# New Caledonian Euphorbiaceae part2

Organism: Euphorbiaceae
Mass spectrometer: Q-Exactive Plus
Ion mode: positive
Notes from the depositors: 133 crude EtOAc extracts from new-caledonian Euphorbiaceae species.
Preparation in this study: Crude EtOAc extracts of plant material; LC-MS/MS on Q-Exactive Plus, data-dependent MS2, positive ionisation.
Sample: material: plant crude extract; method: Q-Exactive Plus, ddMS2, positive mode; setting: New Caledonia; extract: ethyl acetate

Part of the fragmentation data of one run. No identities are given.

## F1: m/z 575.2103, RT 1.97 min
Ion m/z	Relative intensity
63.9224	7
92.9995	1
397.1256	24
398.1268	2
408.9330	1
427.1414	1
443.1685	9
545.1672	2
560.1826	7
575.2098	100

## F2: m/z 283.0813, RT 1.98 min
Ion m/z	Relative intensity
69.0340	6
81.0340	16
85.0290	7
95.0496	3
97.0288	3
109.0287	7
121.0286	100
122.0319	4
139.0389	11
147.0439	2

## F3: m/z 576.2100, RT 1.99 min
Ion m/z	Relative intensity
63.9507	23
63.9544	9
249.1118	4
397.1260	42
398.1304	15
443.1683	16
444.1713	10
560.1866	13
561.1907	3
576.2133	100

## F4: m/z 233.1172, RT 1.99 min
Ion m/z	Relative intensity
141.0698	17
145.0648	48
145.1012	21
158.0726	37
169.0643	15
173.0599	15
173.0961	76
192.0779	27
201.0909	89
233.1172	100

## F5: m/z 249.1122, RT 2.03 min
Ion m/z	Relative intensity
129.0700	22
131.0856	35
159.0804	80
161.0961	25
171.0801	19
187.0753	60
189.0909	31
204.0780	36
231.1013	24
249.1120	100

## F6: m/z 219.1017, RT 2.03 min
Ion m/z	Relative intensity
129.0699	15
131.0856	27
141.0699	17
157.0648	20
159.0804	27
169.0645	14
174.0675	47
189.0910	100
201.0909	41
219.1016	38

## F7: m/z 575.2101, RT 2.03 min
Ion m/z	Relative intensity
176.0639	4
189.0920	4
397.1267	9
443.1698	7
575.2104	100

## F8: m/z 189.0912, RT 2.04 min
Ion m/z	Relative intensity
128.0622	3
129.0701	28
131.0854	5
144.9471	4
157.0649	22
158.0728	6
161.0962	4
174.0677	45
175.0711	4
189.0911	100

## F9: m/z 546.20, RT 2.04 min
Ion m/z	Relative intensity
63.9096	66
63.9133	10
137.0599	10
167.0704	20
219.1015	22
367.0618	10
383.0574	23
401.0672	9
413.1573	18
546.2000	100

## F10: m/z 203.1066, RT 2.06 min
Ion m/z	Relative intensity
84.9602	6
128.0619	11
143.0854	39
161.0596	7
162.0674	18
171.0803	66
174.0674	15
175.0752	37
188.0831	16
203.1065	100

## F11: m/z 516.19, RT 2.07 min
Ion m/z	Relative intensity
137.0598	36
151.0757	3
155.0324	3
175.0188	4
175.0759	6
189.0912	8
201.0916	7
219.1019	9
370.0986	3
516.1923	100

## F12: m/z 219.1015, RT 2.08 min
Ion m/z	Relative intensity
129.0701	14
131.0856	26
141.0699	17
157.0648	19
159.0806	29
174.0675	47
186.0676	14
189.0910	100
201.0911	42
219.1015	38

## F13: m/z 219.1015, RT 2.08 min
Ion m/z	Relative intensity
131.0856	28
141.0699	20
157.0648	20
159.0806	29
174.0676	54
175.0738	19
189.0910	100
190.0944	25
201.0910	39
219.1016	37

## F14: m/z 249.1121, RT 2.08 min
Ion m/z	Relative intensity
129.0701	22
131.0857	33
159.0805	78
161.0963	24
171.0805	20
187.0754	51
189.0911	29
204.0783	36
231.1015	25
249.1122	100

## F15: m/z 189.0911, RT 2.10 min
Ion m/z	Relative intensity
128.0620	2
129.0700	23
131.0858	4
144.9472	2
157.0648	20
158.0726	6
161.0959	5
174.0675	46
175.0712	4
189.0910	100

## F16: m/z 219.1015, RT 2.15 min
Ion m/z	Relative intensity
131.0856	30
141.0698	20
157.0647	20
159.0804	29
174.0674	54
175.0734	19
189.0909	100
190.0942	25
201.0909	39
219.1014	36

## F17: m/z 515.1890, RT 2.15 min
Ion m/z	Relative intensity
103.9651	2
114.0921	3
162.8735	2
175.8122	3
296.7433	2
420.2299	3
515.1897	100

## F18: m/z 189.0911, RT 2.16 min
Ion m/z	Relative intensity
129.0700	23
131.0856	5
144.9469	3
157.0648	20
158.0727	5
161.0598	2
161.0961	6
174.0676	43
175.0713	3
189.0910	100

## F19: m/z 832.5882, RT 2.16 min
Ion m/z	Relative intensity
61.9697	1
119.9517	1
120.1203	1
475.3268	1
493.3347	1
588.4056	1
811.0776	1
832.5882	100

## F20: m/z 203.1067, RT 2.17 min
Ion m/z	Relative intensity
84.9602	14
128.0622	8
143.0856	39
161.0598	8
162.0676	16
171.0804	55
174.0677	15
175.0754	38
188.0833	14
203.1067	100

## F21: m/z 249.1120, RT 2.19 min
Ion m/z	Relative intensity
129.0699	20
131.0856	33
157.0652	19
159.0804	74
161.0958	27
187.0751	53
189.0909	32
204.0781	31
231.1015	22
249.1119	100

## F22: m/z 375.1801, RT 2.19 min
Ion m/z	Relative intensity
64.0704	17
107.0492	7
131.0493	18
133.0650	8
135.0806	7
137.0597	100
151.0756	7
163.0752	35
167.0702	53
175.0750	7

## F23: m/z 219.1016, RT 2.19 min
Ion m/z	Relative intensity
129.0699	15
131.0854	27
141.0698	17
157.0647	19
159.0803	27
169.0645	14
174.0674	50
189.0909	100
201.0908	40
219.1013	38

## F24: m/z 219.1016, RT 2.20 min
Ion m/z	Relative intensity
129.0699	17
131.0855	31
141.0698	19
157.0647	19
159.0804	29
174.0674	55
189.0908	100
190.0942	28
201.0908	40
219.1013	37

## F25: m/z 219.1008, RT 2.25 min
Ion m/z	Relative intensity
129.0699	16
131.0856	25
141.0699	17
159.0066	16
159.0804	33
169.0647	16
174.0676	47
189.0909	100
201.0909	35
219.1007	57

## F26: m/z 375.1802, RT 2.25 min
Ion m/z	Relative intensity
107.0495	6
131.0493	15
133.0648	7
137.0597	100
151.0754	8
163.0753	33
167.0703	47
175.0754	7
177.0912	7
193.0862	10

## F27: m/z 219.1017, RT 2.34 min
Ion m/z	Relative intensity
129.0699	15
131.0857	25
141.0699	17
157.0649	16
159.0805	28
169.0647	14
174.0677	46
189.0911	100
201.0910	46
219.1016	43

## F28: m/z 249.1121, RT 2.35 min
Ion m/z	Relative intensity
129.0698	22
131.0855	40
157.0643	20
159.0804	77
161.0959	27
187.0754	53
189.0908	27
204.0780	37
231.1013	22
249.1119	100

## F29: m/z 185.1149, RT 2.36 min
Ion m/z	Relative intensity
61.0113	5
79.0219	9
85.0648	6
116.9719	9
117.9796	15
134.9202	7
157.0112	5
167.9541	6
174.9847	5
185.1148	100

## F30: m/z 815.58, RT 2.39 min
Ion m/z	Relative intensity
64.0923	1
64.0961	3
815.5813	100

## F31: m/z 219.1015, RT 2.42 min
Ion m/z	Relative intensity
131.0857	27
141.0699	14
157.0647	20
159.0806	29
169.0645	16
174.0675	52
175.0752	14
189.0910	100
201.0910	42
219.1017	61

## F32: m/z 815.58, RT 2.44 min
Ion m/z	Relative intensity
73.0364	1
158.1569	1
167.1301	1
230.8286	1
285.3343	1
285.9630	1
600.3950	1
701.4906	1
815.5801	100

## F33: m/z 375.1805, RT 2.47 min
Ion m/z	Relative intensity
114.0915	10
133.0648	3
137.0596	6
151.0391	3
151.0753	9
161.0596	9
167.0701	16
177.0910	100
193.0862	47
195.1016	13

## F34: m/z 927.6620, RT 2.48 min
Ion m/z	Relative intensity
927.6616	100

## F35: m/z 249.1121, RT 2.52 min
Ion m/z	Relative intensity
129.0700	20
131.0857	35
159.0805	77
161.0961	26
171.0804	18
187.0753	58
189.0910	28
204.0781	34
231.1013	22
249.1120	100

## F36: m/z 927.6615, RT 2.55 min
Ion m/z	Relative intensity
927.6611	100

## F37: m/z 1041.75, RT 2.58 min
Ion m/z	Relative intensity
1040.2889	1
1040.7452	85
1041.7477	100

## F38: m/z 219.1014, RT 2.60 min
Ion m/z	Relative intensity
129.0699	13
131.0855	26
141.0698	14
157.0646	16
159.0802	25
169.0644	13
174.0674	42
189.0908	100
201.0908	39
219.1013	39

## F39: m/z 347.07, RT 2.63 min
Ion m/z	Relative intensity
114.0916	16
286.0427	13
313.0327	9
314.0372	100
315.0413	30
316.0154	13
330.0349	9
331.0399	87
332.0419	24
347.0655	23

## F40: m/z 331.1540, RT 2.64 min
Ion m/z	Relative intensity
137.0597	88
151.0753	100
163.0753	25
189.0909	31
195.0804	27
227.1066	58
253.0858	23
253.1222	29
255.1014	30
285.1122	24

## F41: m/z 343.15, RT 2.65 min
Ion m/z	Relative intensity
114.0915	40
137.0596	33
161.0596	100
175.0752	86
265.0857	38
293.1169	37
297.1118	77
299.1272	59
311.1273	41
327.1219	27

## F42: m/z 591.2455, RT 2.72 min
Ion m/z	Relative intensity
88.9534	5
114.0917	29
166.0628	18
181.0863	100
228.1602	5
230.0935	5
231.1013	68
245.1175	22
365.1357	6
381.1309	6

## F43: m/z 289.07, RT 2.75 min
Ion m/z	Relative intensity
111.0078	2
145.0278	7
153.0180	79
163.0387	100
164.0417	3
179.0338	9
187.0386	3
205.0487	3
271.0594	3
289.0694	26

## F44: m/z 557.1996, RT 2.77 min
Ion m/z	Relative intensity
114.0917	62
115.0948	23
137.0595	37
209.1648	7
228.1590	20
272.2296	5
458.6593	5
497.1761	9
557.1989	100

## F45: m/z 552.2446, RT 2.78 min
Ion m/z	Relative intensity
57.0342	2
73.0287	4
114.0915	9
137.0592	3
201.0908	45
219.1010	22
261.0844	3
261.1120	100
262.1156	9
509.8092	2

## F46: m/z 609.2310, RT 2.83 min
Ion m/z	Relative intensity
114.0912	12
234.0870	6
379.1140	7
382.1384	25
394.1379	32
397.1266	36
412.1493	100
413.1530	10
609.2252	9

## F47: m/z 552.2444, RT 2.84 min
Ion m/z	Relative intensity
78.9856	2
114.0915	4
137.0603	3
139.0388	4
159.1638	2
201.0906	40
219.1010	22
261.1117	100
262.1154	9
283.7593	2

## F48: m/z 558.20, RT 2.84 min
Ion m/z	Relative intensity
67.0484	23
114.0915	62
137.0596	100
139.0302	21
255.8955	24
542.6928	31
558.1993	44

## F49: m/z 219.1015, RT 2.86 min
Ion m/z	Relative intensity
131.0854	27
134.9560	21
141.0695	17
157.0649	20
159.0065	21
159.0802	30
174.0674	46
189.0908	100
201.0910	38
219.1014	43

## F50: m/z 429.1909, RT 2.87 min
Ion m/z	Relative intensity
64.0040	35
166.0623	44
181.0856	93
343.1172	84
353.1381	40
358.1407	51
365.1380	100
368.1613	39
371.1491	33
381.1312	66

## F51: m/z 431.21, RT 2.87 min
Ion m/z	Relative intensity
166.0623	46
181.0857	100
182.0896	10
195.1014	24
207.1014	16
219.1005	9
231.1009	23
366.1410	9
367.1491	8
382.1339	8

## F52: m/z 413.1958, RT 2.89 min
Ion m/z	Relative intensity
64.0066	20
166.0622	26
176.0827	13
180.0776	14
181.0856	100
195.1012	47
207.1015	35
231.1014	45
367.1531	18
382.1765	12

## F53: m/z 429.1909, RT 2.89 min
Ion m/z	Relative intensity
166.0621	43
181.0858	100
231.1013	23
343.1172	43
353.1375	24
365.1382	49
366.1434	21
380.1616	20
381.1295	35
382.1349	20

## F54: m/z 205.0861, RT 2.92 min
Ion m/z	Relative intensity
84.9602	5
115.0545	10
117.0701	46
145.0648	100
146.0682	7
155.0603	19
161.0596	6
173.0597	63
190.0624	13
205.0856	7

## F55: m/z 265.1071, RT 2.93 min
Ion m/z	Relative intensity
64.0370	11
117.0701	15
145.0649	47
159.0803	6
173.0597	100
187.0756	5
190.0625	23
203.0702	12
205.0857	29
217.0859	47

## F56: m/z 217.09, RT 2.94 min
Ion m/z	Relative intensity
61.0114	13
139.0000	7
155.0702	4
156.0569	53
157.0110	100
157.0607	4
173.0596	3
174.9849	4
184.0518	15
202.0624	37

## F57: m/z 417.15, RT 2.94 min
Ion m/z	Relative intensity
133.0649	8
161.0598	24
167.0703	100
173.0595	20
180.0780	14
181.0494	55
191.0701	13
205.0855	7
207.0286	9
233.0812	7

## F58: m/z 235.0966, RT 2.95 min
Ion m/z	Relative intensity
63.9814	38
117.0701	42
145.0647	100
147.0800	10
155.0602	15
173.0597	95
179.1067	14
190.0624	40
203.0698	10
217.0856	47

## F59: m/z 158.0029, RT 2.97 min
Ion m/z	Relative intensity
55.9351	26
78.9975	19
90.9480	6
97.0079	30
106.9922	100
115.9642	11
125.0025	99
128.9507	31
135.9452	14
146.9612	8

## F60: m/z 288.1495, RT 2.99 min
Ion m/z	Relative intensity
63.0657	2
94.0653	12
149.0949	2
195.0915	100
196.0945	5
288.1492	71

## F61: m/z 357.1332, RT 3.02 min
Ion m/z	Relative intensity
137.0596	100
151.0387	23
161.0595	18
165.0546	22
247.0747	17
261.0899	28
275.0699	19
277.0851	23
289.0857	23
307.0967	27

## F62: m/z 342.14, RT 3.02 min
Ion m/z	Relative intensity
137.0596	100
175.0757	17
187.0754	29
189.0910	19
239.0699	25
263.1061	29
270.0885	26
271.0948	41
291.1010	54
292.1049	29

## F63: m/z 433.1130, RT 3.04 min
Ion m/z	Relative intensity
63.9413	9
63.9450	20
85.0287	10
105.0337	100
181.0495	13
205.0491	8
209.0443	7
233.0427	12
247.0585	8
275.0543	8

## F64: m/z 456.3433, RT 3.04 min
Ion m/z	Relative intensity
114.0915	100
115.0756	2
209.1649	6
227.1750	9
228.1591	31
229.1627	3
245.1864	10
340.2586	5
341.2416	12
358.2696	5

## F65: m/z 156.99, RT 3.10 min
Ion m/z	Relative intensity
53.9397	6
74.9380	16
78.9974	17
92.9484	5
97.0079	30
106.9922	82
115.9642	51
125.0025	100
126.9553	8
133.9744	9

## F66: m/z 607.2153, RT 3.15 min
Ion m/z	Relative intensity
64.0077	15
64.0114	46
89.0600	20
133.0856	7
234.2766	4
374.8037	4
395.1094	23
410.1329	100
501.2467	5
607.2092	20

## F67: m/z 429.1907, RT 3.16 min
Ion m/z	Relative intensity
166.0624	31
181.0858	100
202.0990	21
328.1304	21
343.1169	95
353.1376	23
358.1396	48
365.1376	64
371.1483	41
381.1315	23

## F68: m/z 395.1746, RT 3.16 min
Ion m/z	Relative intensity
57.0705	1
96.0809	2
98.0967	100
99.0999	3
147.0437	3
182.1536	18
294.0893	2
311.1167	54
312.1195	3
395.1730	2

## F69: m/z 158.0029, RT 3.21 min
Ion m/z	Relative intensity
55.9351	22
78.9975	19
97.0079	30
106.9921	100
115.9641	11
117.9597	5
125.0025	97
128.9507	29
135.9452	13
146.9612	7

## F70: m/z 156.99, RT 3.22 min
Ion m/z	Relative intensity
74.9380	18
78.9974	18
92.9484	6
97.0079	32
106.9921	88
115.9641	62
116.0053	5
125.0025	100
126.9554	8
133.9745	10

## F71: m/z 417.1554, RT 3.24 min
Ion m/z	Relative intensity
98.0968	20
167.0700	100
171.0805	16
173.0599	17
175.0754	20
177.0908	18
181.0494	38
191.0705	28
193.0858	26
417.1555	96

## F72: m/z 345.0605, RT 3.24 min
Ion m/z	Relative intensity
114.0914	3
191.0344	4
285.0387	15
313.0337	94
314.0403	17
315.0126	14
317.1749	4
330.0365	100
331.0387	11
345.0598	85

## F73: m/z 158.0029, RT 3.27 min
Ion m/z	Relative intensity
55.9350	22
78.9975	19
97.0079	31
106.9921	93
115.9642	11
117.9595	5
125.0025	100
128.9507	27
135.9452	13
146.9612	8

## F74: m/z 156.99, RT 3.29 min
Ion m/z	Relative intensity
61.0112	5
74.9381	19
78.9974	16
92.9484	7
97.0079	30
106.9922	88
115.9641	66
125.0025	100
126.9554	7
133.9745	12

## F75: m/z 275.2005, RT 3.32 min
Ion m/z	Relative intensity
67.0548	36
81.0703	47
91.0546	47
95.0858	35
105.0700	75
107.0856	39
119.0856	87
133.1011	100
147.1167	66
275.2003	70

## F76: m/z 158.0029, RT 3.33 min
Ion m/z	Relative intensity
55.9351	20
78.9975	21
97.0079	31
106.9922	100
115.9642	13
117.9596	6
125.0026	100
128.9508	27
135.9453	14
146.9612	8

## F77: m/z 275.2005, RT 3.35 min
Ion m/z	Relative intensity
81.0704	38
91.0546	37
93.0702	30
105.0702	72
107.0857	31
119.0856	63
131.0854	26
133.1012	100
147.1167	55
275.2003	72

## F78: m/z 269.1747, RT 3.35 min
Ion m/z	Relative intensity
57.0341	34
67.0548	85
69.0705	39
79.0547	43
81.0704	100
83.0858	30
93.0702	72
95.0496	34
95.0858	26
107.0859	41

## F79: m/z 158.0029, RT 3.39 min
Ion m/z	Relative intensity
55.9351	21
78.9975	20
90.9480	5
97.0079	32
106.9922	98
115.9642	11
125.0026	100
128.9508	27
135.9453	13
146.9612	8

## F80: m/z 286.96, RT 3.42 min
Ion m/z	Relative intensity
63.0002	87
64.9973	46
95.0857	3
98.9844	100
124.9999	50
160.9763	39
162.9733	21
224.9661	6
235.8708	3
263.9419	4

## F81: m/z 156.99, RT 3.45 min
Ion m/z	Relative intensity
53.9397	5
74.9380	22
78.9974	18
92.9484	6
97.0078	32
106.9921	92
115.9641	70
125.0025	100
126.9554	7
133.9746	10

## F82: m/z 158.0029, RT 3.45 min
Ion m/z	Relative intensity
55.9351	21
78.9975	18
97.0079	30
106.9921	94
115.9642	11
117.9596	5
125.0025	100
128.9507	24
135.9452	12
146.9610	7

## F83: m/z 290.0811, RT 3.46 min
Ion m/z	Relative intensity
107.0496	3
109.0649	2
121.0284	2
136.0172	2
168.0442	9
234.0907	8
262.0862	20
272.0713	12
290.0805	100

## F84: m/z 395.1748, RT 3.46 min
Ion m/z	Relative intensity
63.9463	15
85.0651	2
98.0967	100
99.1002	2
124.0394	3
182.1538	16
196.0605	4
311.1167	45
312.1188	5
395.1734	2

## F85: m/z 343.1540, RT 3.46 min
Ion m/z	Relative intensity
137.0597	32
161.0595	100
175.0751	85
261.0896	18
265.0856	33
284.1036	19
293.1166	36
297.1115	60
299.1272	53
311.1268	42

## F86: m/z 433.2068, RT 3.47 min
Ion m/z	Relative intensity
55.0549	6
63.8990	5
83.0495	10
111.0442	22
127.0754	7
129.0547	4
155.0701	100
156.0734	4
173.0806	20
217.1068	9

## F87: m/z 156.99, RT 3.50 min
Ion m/z	Relative intensity
53.9398	5
74.9380	23
78.9975	17
92.9484	7
97.0079	33
106.9922	92
115.9642	71
125.0025	100
126.9554	7
133.9745	12

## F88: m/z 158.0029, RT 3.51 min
Ion m/z	Relative intensity
55.9350	21
78.9975	21
97.0079	29
106.9921	100
115.9641	12
117.9595	5
125.0025	94
128.9507	23
135.9452	12
146.9611	6

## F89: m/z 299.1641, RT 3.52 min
Ion m/z	Relative intensity
131.0851	1
157.1012	3
171.1165	2
185.0959	6
213.1276	2
225.1634	2
253.1582	2
255.1741	23
256.1776	2
299.1638	100

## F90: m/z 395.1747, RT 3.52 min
Ion m/z	Relative intensity
85.0648	1
96.0809	1
98.0967	100
99.0999	2
182.1538	12
190.2383	1
294.0900	1
311.1167	50
312.1215	1
395.1760	1

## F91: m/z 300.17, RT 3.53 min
Ion m/z	Relative intensity
64.8890	9
95.0857	4
157.1007	12
171.1163	9
185.0959	19
213.1266	8
225.1633	9
255.1736	78
256.1769	24
300.1668	100

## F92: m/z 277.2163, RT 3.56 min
Ion m/z	Relative intensity
67.0547	54
69.0705	41
79.0546	53
81.0703	74
93.0702	100
95.0857	47
107.0858	79
121.1016	41
135.1168	47
277.2153	57

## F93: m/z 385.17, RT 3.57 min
Ion m/z	Relative intensity
161.0594	42
229.0521	57
245.0465	37
261.0909	24
265.0863	26
265.1209	29
267.0671	75
285.0780	47
293.1171	56
297.1119	100

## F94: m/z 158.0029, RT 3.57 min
Ion m/z	Relative intensity
55.9351	21
78.9975	20
97.0079	31
106.9922	100
115.9643	12
117.9597	6
125.0026	98
128.9508	25
135.9453	12
146.9612	6

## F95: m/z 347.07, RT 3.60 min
Ion m/z	Relative intensity
286.0424	14
287.0466	4
313.0323	12
314.0373	100
315.0405	29
316.0154	14
330.0348	10
331.0400	96
332.0423	27
347.0659	21

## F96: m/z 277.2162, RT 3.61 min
Ion m/z	Relative intensity
67.0548	51
69.0705	36
79.0548	47
81.0703	61
93.0703	100
95.0859	38
107.0857	67
121.1012	39
135.1167	51
277.2159	69

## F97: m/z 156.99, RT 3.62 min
Ion m/z	Relative intensity
53.9398	5
74.9381	24
78.9975	17
92.9484	7
97.0079	34
106.9922	85
115.9642	78
125.0026	100
126.9554	7
133.9746	13

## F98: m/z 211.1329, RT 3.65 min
Ion m/z	Relative intensity
55.0548	33
79.0546	29
81.0340	100
81.0703	43
83.0495	41
83.0861	37
91.0545	33
95.0494	26
119.0857	27
133.1010	29

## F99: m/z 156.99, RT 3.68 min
Ion m/z	Relative intensity
53.9397	5
74.9380	27
78.9975	16
92.9484	8
97.0079	32
106.9922	95
115.9642	85
125.0025	100
126.9554	7
133.9745	16

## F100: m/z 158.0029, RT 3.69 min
Ion m/z	Relative intensity
55.9351	18
78.9975	21
97.0080	29
106.9922	100
115.9643	15
117.9597	7
125.0026	94
128.9508	23
135.9453	11
146.9613	6

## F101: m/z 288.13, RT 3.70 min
Ion m/z	Relative intensity
203.0702	100
204.0736	25
223.1116	11
227.1063	42
228.1097	13
229.0858	13
241.1223	18
251.1065	13
269.1171	23
270.1205	9

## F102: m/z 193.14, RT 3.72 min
Ion m/z	Relative intensity
72.0449	4
91.0545	1
100.0760	7
109.0649	1
119.0492	100
120.0525	16
193.1416	11

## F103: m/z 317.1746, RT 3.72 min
Ion m/z	Relative intensity
109.1012	12
133.1011	82
137.0596	35
151.1112	10
165.0546	17
165.1272	13
177.0545	14
179.0700	59
299.1637	32
317.1742	100

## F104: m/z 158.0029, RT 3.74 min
Ion m/z	Relative intensity
55.9351	18
78.9975	19
97.0079	27
106.9922	100
115.9642	12
117.9596	6
125.0026	89
128.9508	21
135.9453	11
146.9612	5

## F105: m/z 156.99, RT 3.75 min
Ion m/z	Relative intensity
53.9397	4
74.9381	21
78.9975	17
92.9484	8
97.0079	33
106.9922	91
115.9642	75
125.0026	100
126.9556	7
133.9746	14

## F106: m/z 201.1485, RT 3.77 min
Ion m/z	Relative intensity
57.0341	28
57.0705	100
67.0547	7
89.0600	13
103.0756	5
109.1013	13
127.1117	18
145.1220	10
155.9742	4
201.1481	14

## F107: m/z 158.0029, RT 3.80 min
Ion m/z	Relative intensity
55.9351	19
78.9975	20
97.0079	31
106.9922	100
115.9642	16
117.9596	6
125.0025	100
128.9507	24
135.9452	12
146.9611	6

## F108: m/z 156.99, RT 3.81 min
Ion m/z	Relative intensity
53.9397	5
74.9380	29
78.9975	17
92.9484	9
97.0079	32
106.9922	91
115.9642	90
125.0025	100
126.9554	7
133.9745	15

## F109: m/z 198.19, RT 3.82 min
Ion m/z	Relative intensity
69.0706	2
74.0971	2
83.0861	2
97.1013	2
106.9921	2
125.0026	2
165.0545	100
166.0579	32
167.0593	2
174.9851	4

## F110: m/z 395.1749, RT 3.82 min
Ion m/z	Relative intensity
57.0705	2
85.0650	2
98.0967	100
99.0997	2
182.1538	15
190.1841	1
293.1062	1
294.0898	2
311.1168	49
312.1191	2

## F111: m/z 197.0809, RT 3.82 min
Ion m/z	Relative intensity
165.0545	100
166.0578	20
167.0597	1
174.9850	2
197.0804	3

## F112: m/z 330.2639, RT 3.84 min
Ion m/z	Relative intensity
57.0706	24
60.0451	100
71.0861	25
81.0702	13
120.0807	15
141.1271	38
156.1022	7
203.1065	7
312.2524	12
330.2625	24

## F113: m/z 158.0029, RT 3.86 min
Ion m/z	Relative intensity
55.9351	19
78.9975	21
97.0079	29
106.9922	100
115.9642	13
117.9596	6
125.0026	93
128.9508	25
135.9453	11
146.9612	6

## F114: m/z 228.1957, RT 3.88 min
Ion m/z	Relative intensity
55.0550	20
63.9031	21
67.0548	41
69.0704	23
81.0703	50
83.0860	40
95.0859	100
97.1015	20
109.1013	70
212.0652	44

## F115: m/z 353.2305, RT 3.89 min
Ion m/z	Relative intensity
63.9544	100
81.0703	10
97.9762	7
105.0337	9
134.9796	7
137.0595	12
307.8112	6
335.1770	10
353.2303	64

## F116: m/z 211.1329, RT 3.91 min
Ion m/z	Relative intensity
55.0550	25
67.0548	24
79.0548	25
81.0340	100
81.0704	37
83.0496	46
83.0860	41
91.0547	25
95.0495	38
119.0856	27

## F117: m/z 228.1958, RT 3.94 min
Ion m/z	Relative intensity
55.0549	21
67.0548	39
69.0705	28
81.0703	48
83.0859	47
95.0859	100
97.1015	30
109.1014	70
133.1012	18
175.1484	17

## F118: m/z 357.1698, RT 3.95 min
Ion m/z	Relative intensity
151.0750	19
160.0518	10
175.0752	100
177.0908	12
283.0958	8
298.1202	10
311.1267	31
313.1440	20
326.1502	17
341.1365	9
